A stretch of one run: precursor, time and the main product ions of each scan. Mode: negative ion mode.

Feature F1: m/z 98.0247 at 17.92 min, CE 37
98.0248 999
77.9748 30
90.8634 19
86.7870 18
53.5490 18
52.8355 17

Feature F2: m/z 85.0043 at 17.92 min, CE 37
85.0043 999
57.9929 67

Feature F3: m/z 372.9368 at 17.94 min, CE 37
126.9051 999
72.3240 35
72.3275 32
353.3148 26
136.1983 25
57.1853 24

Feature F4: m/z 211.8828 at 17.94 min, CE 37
126.9052 999
211.8831 139
90.1149 34
54.9889 33

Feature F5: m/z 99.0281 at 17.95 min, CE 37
82.9542 999

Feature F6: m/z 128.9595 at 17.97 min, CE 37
79.7998 999
102.7666 982
88.1792 970

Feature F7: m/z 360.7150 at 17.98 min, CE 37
360.7151 999
126.9053 828
173.1244 67
301.2152 65
139.0940 59

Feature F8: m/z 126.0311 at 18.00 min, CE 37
71.4592 999
126.0307 315
71.4555 289
88.8436 222
75.4442 221

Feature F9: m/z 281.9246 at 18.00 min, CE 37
126.9051 999
132.0305 289
281.9250 77
88.0405 32
254.2355 21

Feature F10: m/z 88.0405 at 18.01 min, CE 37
88.0406 999
53.3558 448
85.4447 407

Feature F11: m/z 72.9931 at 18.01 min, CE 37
72.9931 999
69.4796 383

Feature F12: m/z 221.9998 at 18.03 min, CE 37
154.0123 999
71.0139 109
71.9051 53
71.9011 49
222.0003 40
94.1033 28

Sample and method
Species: Mus musculus
MS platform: Thermo Q Exactive Plus Orbitrap
Genotype: wild type
Material: primary hepatocytes
Treatment: 5 mM glutamine resupply after glutamine-free medium
Time: 60 min after glutamine
Run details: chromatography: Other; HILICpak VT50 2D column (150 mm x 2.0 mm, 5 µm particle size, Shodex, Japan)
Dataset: GLS2KO vs WT mouse hepatocytes
